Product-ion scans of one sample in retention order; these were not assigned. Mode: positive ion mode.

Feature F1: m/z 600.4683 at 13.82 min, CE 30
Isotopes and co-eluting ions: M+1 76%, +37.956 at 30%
mz: [82.0910,89.0596,133.0864,177.1117,439.3490,556.5535]
rel: [38,93,100,44,44,40]

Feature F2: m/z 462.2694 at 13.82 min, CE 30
mz: [59.0603,88.1120,99.0435,102.1273]
rel: [40,100,47,37]

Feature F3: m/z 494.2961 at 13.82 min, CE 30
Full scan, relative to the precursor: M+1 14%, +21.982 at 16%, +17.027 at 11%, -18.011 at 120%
mz: [57.9798,59.0603,88.1120,117.9345]
rel: [81,100,92,78]

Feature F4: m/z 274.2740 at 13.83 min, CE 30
mz: [113.0596,221.1180,239.1281,252.0965,260.9532,274.2732]
rel: [21,19,39,16,18,100]

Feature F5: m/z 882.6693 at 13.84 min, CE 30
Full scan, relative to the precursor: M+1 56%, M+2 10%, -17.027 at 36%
mz: [125.0000,141.0630,184.0729,434.5012,575.4096]
rel: [5,5,100,5,5]

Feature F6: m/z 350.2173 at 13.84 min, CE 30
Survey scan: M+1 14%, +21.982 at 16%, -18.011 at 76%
mz: [53.9840,113.0591,318.3596,322.0128,338.9459]
rel: [83,98,92,87,100]

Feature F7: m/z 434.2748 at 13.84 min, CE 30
mz: [59.0603,65.0909,88.1119,238.0903]
rel: [53,44,100,48]

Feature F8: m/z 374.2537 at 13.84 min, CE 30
mz: [59.0603,78.2384,88.1117,98.7038,106.3269,128.4789,156.5535,169.0859,177.4143,243.3864]
rel: [36,35,100,38,36,40,30,41,33,31]

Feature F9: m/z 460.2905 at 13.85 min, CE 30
mz: [59.0603,74.0759,88.1119,102.1272,104.0519,119.0855,159.0653,280.0442,383.3199]
rel: [44,41,75,58,39,82,100,53,50]

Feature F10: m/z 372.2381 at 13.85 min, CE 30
mz: [88.1122,131.8213,191.8976,236.1977]
rel: [100,42,43,44]

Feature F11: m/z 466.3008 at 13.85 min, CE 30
mz: [52.6913,87.6158,123.0812,199.9223,392.2481]
rel: [85,77,80,100,94]

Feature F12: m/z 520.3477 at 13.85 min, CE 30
mz: [59.0603,88.1119,113.0595,212.7533]
rel: [88,100,66,56]

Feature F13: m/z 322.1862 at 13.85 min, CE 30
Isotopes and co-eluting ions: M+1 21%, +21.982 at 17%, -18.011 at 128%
mz: [136.7330,221.0656,235.8931,273.9701]
rel: [85,100,83,94]

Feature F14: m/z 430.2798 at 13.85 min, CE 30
mz: [59.0602,73.9248,88.1121,208.1587,231.1063]
rel: [41,37,100,35,37]

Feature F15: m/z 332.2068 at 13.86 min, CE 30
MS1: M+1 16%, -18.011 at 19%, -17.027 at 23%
mz: [55.3000,89.3329,231.7859]
rel: [100,92,97]

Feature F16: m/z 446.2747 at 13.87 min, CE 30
mz: [59.0603,88.1121,174.8331,210.8782,216.7650,300.1559,343.9304]
rel: [27,100,28,29,29,31,33]

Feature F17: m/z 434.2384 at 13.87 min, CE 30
mz: [74.0965,88.1124,119.9869,302.7780]
rel: [75,100,54,76]

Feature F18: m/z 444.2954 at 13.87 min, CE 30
mz: [59.0489,59.0604,88.1119,209.2008,388.3281]
rel: [39,60,100,44,45]

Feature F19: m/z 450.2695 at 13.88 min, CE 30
mz: [59.0602,88.1121,103.0441,378.1564]
rel: [98,100,38,37]

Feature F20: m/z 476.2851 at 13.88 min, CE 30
mz: [88.1119,109.4851,181.6850,248.9535,437.5213]
rel: [100,66,66,79,78]

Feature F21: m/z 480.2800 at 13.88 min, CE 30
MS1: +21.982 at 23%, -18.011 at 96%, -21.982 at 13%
mz: [51.1347,76.7309,76.7371,86.5942,114.2149,139.4543,182.1989,228.7058,429.4699]
rel: [79,95,69,90,77,77,82,95,100]

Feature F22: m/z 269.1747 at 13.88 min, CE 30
mz: [83.1034,98.0300,109.1007,121.0307,132.9524]
rel: [86,79,100,84,96]

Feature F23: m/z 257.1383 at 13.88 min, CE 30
mz: [100.5994]
rel: [100]

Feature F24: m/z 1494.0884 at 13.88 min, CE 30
mz: [184.0733,359.2577,392.2967,603.5333,604.5398,761.0951,1137.4250]
rel: [100,29,32,94,59,18,18]

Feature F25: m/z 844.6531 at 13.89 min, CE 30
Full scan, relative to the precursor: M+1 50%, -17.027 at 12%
mz: [184.0732,296.9610,478.9481,786.6080]
rel: [100,4,4,8]

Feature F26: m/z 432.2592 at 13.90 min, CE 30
mz: [59.0603,88.1121,137.1321,159.0664,232.7806,267.2540,390.3644]
rel: [27,100,30,38,30,26,31]

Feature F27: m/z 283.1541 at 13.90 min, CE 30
mz: [123.0806]
rel: [100]

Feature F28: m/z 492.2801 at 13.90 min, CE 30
mz: [68.9526,88.1120,102.1271,118.8509,387.7434,481.5845]
rel: [38,60,100,45,42,43]

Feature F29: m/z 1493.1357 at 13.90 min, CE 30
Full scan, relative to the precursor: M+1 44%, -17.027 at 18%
mz: [184.0732,185.0769,577.5161,603.5391,604.5369,775.6078,792.5435]
rel: [100,7,4,5,4,5,4]

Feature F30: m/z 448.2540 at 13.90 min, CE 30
mz: [55.9009,66.4941,71.4326,74.2978,88.1119,97.0643,209.7477,242.3787]
rel: [29,27,34,27,100,35,29,23]

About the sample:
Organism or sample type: Caenorhabditis elegans
MS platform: Thermo Orbitrap ID-X Tribrid
Material: whole worms (day 1 adults)
Genotype: osm-8(dr170) mutant
Time: day 1 adult
Method: positive mode lipidomics, C18
Medium: NGM plates with OP50, 51 mM NaCl
Run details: sample source: C.Elegans tissue
Study: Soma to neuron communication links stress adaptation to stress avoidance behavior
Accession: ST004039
